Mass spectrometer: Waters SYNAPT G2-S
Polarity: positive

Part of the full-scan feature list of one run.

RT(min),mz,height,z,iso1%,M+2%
8.27,387.223,6.1e2,-,-,-
8.27,195.077,5.3e2,-,-,-
8.27,332.171,4.9e2,-,-,-
8.27,280.136,4.3e2,-,-,-
8.28,199.060,1.9e3,-,-,-
8.28,157.061,1.8e3,-,-,-
8.28,217.070,1.6e3,-,-,-
8.28,179.070,1.3e3,-,-,-
8.28,103.039,7.5e2,-,-,-
8.28,129.066,5.1e2,-,-,-
8.28,180.076,5.0e2,-,-,-
8.28,205.082,4.8e2,-,-,-
8.28,503.077,4.7e2,-,-,-
8.30,110.071,1.3e3,-,-,-
8.30,281.113,6.9e2,-,-,-
8.30,115.039,5.9e2,-,-,-
8.30,180.102,4.5e2,-,-,-
8.30,203.053,4.3e2,-,-,-
8.30,328.187,4.2e2,-,-,-
8.30,272.112,4.2e2,-,-,-
8.32,156.077,9.7e2,-,-,-
8.32,298.122,8.9e2,-,-,-
8.32,181.107,8.1e2,-,-,-
8.32,164.082,7.5e2,-,-,-
8.32,439.142,5.9e2,-,-,-
8.32,309.144,5.0e2,-,-,-
8.32,299.113,4.9e2,-,-,-
8.32,771.363,4.2e2,-,-,-
8.32,296.159,4.0e2,-,-,-
8.34,311.124,9.7e2,-,-,-
8.34,244.165,5.3e2,-,-,-
8.34,233.113,4.3e2,-,-,-
8.36,223.118,1.8e3,-,-,-
8.36,832.242,1.5e3,-,-,-
8.36,410.165,1.1e3,-,-,-
8.36,384.149,1.1e3,-,-,-
8.36,237.135,9.1e2,-,-,-
8.36,166.086,7.4e2,-,-,-
8.36,198.037,6.5e2,-,-,-
8.36,281.124,6.1e2,-,-,-
8.36,122.071,5.4e2,-,-,-
8.36,163.059,4.3e2,-,-,-
8.38,162.112,1.4e3,-,-,-
8.38,686.199,1.4e3,-,-,-
8.38,303.166,6.7e2,-,-,-
8.38,279.093,6.1e2,-,-,-
8.40,145.049,9.7e2,-,-,-
8.40,376.196,8.3e2,-,-,-
8.40,329.061,7.4e2,-,-,-
8.40,127.039,5.8e2,-,-,-
8.40,285.071,4.8e2,-,-,-
8.42,323.159,1.1e3,-,-,-
8.42,543.129,7.8e2,-,-,-
8.42,527.156,7.4e2,1,28,-
8.42,132.076,6.5e2,-,-,-
8.42,140.034,5.7e2,-,-,-
8.42,295.128,5.4e2,-,-,-
8.42,325.112,5.2e2,-,-,-
8.42,482.147,5.1e2,-,-,-
8.42,315.083,5.1e2,-,-,-
8.42,256.091,4.2e2,-,-,-
8.43,355.073,1.4e3,-,-,-
8.43,195.112,1.1e3,-,-,-
8.43,430.170,1.0e3,-,-,-
8.43,240.087,5.0e2,-,-,-
8.43,487.103,4.9e2,-,-,-
8.45,270.063,9.5e2,-,-,-
8.45,281.109,7.8e2,-,-,-
8.45,154.086,5.0e2,-,-,-
8.45,762.222,4.8e2,-,-,-
8.45,450.126,4.7e2,-,-,-
8.45,310.139,4.2e2,-,-,-
8.47,304.151,1.1e3,-,-,-
8.47,491.079,9.1e2,1,26,-
8.47,584.264,5.2e2,-,-,-
8.47,258.144,5.2e2,-,-,-
8.47,100.039,4.2e2,-,-,-
8.47,292.137,4.1e2,-,-,-
8.48,313.138,1.6e3,-,-,-
8.48,178.950,1.2e3,-,-,-
8.48,114.066,9.7e2,-,-,-
8.48,475.105,7.3e2,-,-,-
8.48,457.108,4.4e2,-,-,-
8.50,227.107,6.8e2,-,-,-
8.52,165.054,2.0e3,-,-,-
8.52,144.065,1.8e3,-,-,-
8.52,376.121,1.0e3,-,-,-
8.52,320.170,9.7e2,-,-,-
8.52,137.059,8.4e2,-,-,-
8.52,397.051,7.2e2,-,-,-
8.52,330.081,6.6e2,-,-,-
8.52,162.076,6.2e2,-,-,-
8.52,232.140,5.3e2,-,-,-
8.52,381.078,4.4e2,-,-,-
8.52,154.050,4.3e2,-,-,-
8.54,313.112,4.5e2,-,-,-
8.55,307.156,1.4e3,1,20,-
8.55,330.117,1.3e3,1,19,-
8.55,473.175,1.1e3,-,-,-
8.55,623.121,6.4e2,-,-,-
8.55,370.135,6.4e2,-,-,-
8.57,329.046,1.5e3,1,21,-
8.57,232.118,8.9e2,-,-,-
8.57,749.280,7.1e2,-,-,-
8.57,112.075,6.2e2,-,-,-
8.57,332.155,4.9e2,-,-,-
8.59,348.069,1.2e3,-,-,-
8.59,457.109,6.7e2,-,-,-
8.59,205.053,4.5e2,-,-,-
8.60,375.052,1.8e3,1,21,-
8.60,453.232,1.3e3,1,23,-
8.60,315.129,1.0e3,-,-,-
8.60,141.018,1.0e3,-,-,-
8.60,329.145,9.8e2,-,-,-
8.60,353.070,6.9e2,-,-,-
8.60,515.533,6.7e2,-,-,-
8.60,687.203,5.8e2,-,-,-
8.63,252.072,1.7e3,-,-,-
8.63,472.190,1.3e3,1,21,-
8.63,655.270,1.2e3,1,22,-
8.63,486.501,1.0e3,1,39,-
8.63,306.111,9.6e2,-,-,-
8.63,184.107,6.9e2,-,-,-
8.63,656.274,6.2e2,-,-,-
8.63,481.139,5.1e2,-,-,-
8.63,291.130,4.9e2,-,-,-
8.65,279.132,1.1e3,1,23,-
8.65,240.268,1.0e3,-,-,-
8.65,227.064,9.9e2,-,-,-
8.65,243.097,9.9e2,-,-,-
8.65,263.159,9.5e2,-,-,-
8.65,245.149,9.3e2,-,-,-
8.65,459.474,7.6e2,-,-,-
8.65,187.143,7.5e2,-,-,-
8.65,515.537,7.4e2,-,-,-
8.65,625.288,7.4e2,-,-,-
8.65,142.050,5.3e2,-,-,-
8.65,227.138,5.2e2,-,-,-
8.65,497.112,4.6e2,-,-,-
8.65,187.071,4.3e2,-,-,-
8.65,240.085,3.9e2,-,-,-
8.67,458.470,1.5e3,-,-,-
8.67,177.033,1.4e3,-,-,-
8.67,320.034,1.1e3,-,-,-
8.67,356.132,9.1e2,-,-,-
8.67,246.097,8.7e2,-,-,-
8.67,292.102,8.5e2,-,-,-
8.67,336.163,7.8e2,-,-,-
8.67,242.101,7.5e2,-,-,-
8.67,286.139,7.0e2,-,-,-
8.67,198.076,6.6e2,-,-,-
8.67,210.076,6.1e2,-,-,-
8.67,336.007,6.0e2,-,-,-
8.67,148.060,4.7e2,-,-,-
8.67,259.164,4.5e2,-,-,-
8.68,226.070,2.2e3,-,-,-
8.68,130.050,1.6e3,-,-,-
8.68,235.020,9.7e2,-,-,-
8.68,625.293,6.8e2,-,-,-
8.68,483.243,3.9e2,-,-,-
8.70,279.154,1.8e3,1,28,-
8.70,514.532,1.5e3,-,-,-
8.70,834.237,1.2e3,-,-,-
8.70,215.138,1.1e3,-,-,-
8.70,204.085,9.1e2,-,-,-
8.70,284.330,8.2e2,-,-,-
8.70,256.118,6.0e2,-,-,-
8.70,344.146,5.0e2,-,-,-
8.70,252.170,4.9e2,-,-,-
8.70,247.094,4.4e2,-,-,-
8.70,239.139,4.0e2,-,-,-
8.70,762.214,4.0e2,-,-,-
8.72,832.237,1.8e3,-,-,-
8.72,280.098,4.9e2,-,-,-
8.72,296.158,4.7e2,-,-,-
8.72,320.132,4.2e2,-,-,-
8.72,492.179,4.0e2,-,-,-
8.74,342.117,2.2e3,-,-,-
8.74,338.143,2.0e3,1,24,-
8.74,236.149,1.1e3,-,-,-
8.74,298.101,1.0e3,-,-,-
8.74,368.180,8.6e2,-,-,-
8.74,276.143,6.8e2,-,-,-
8.74,396.210,6.2e2,-,-,-
8.74,262.128,5.6e2,-,-,-
8.74,243.133,5.1e2,-,-,-
8.74,293.169,4.8e2,-,-,-
8.74,418.133,4.4e2,-,-,-
8.74,182.091,4.2e2,-,-,-
8.74,527.196,4.1e2,-,-,-
8.74,285.333,4.0e2,-,-,-
8.75,228.097,1.2e3,-,-,-
8.75,543.239,1.1e3,-,-,-
8.75,219.097,9.1e2,-,-,-
8.75,212.091,7.8e2,-,-,-
8.75,288.118,7.7e2,-,-,-
8.75,225.123,7.6e2,-,-,-
8.75,132.065,7.5e2,-,-,-
8.75,258.108,7.2e2,-,-,-
8.75,280.092,6.9e2,-,-,-
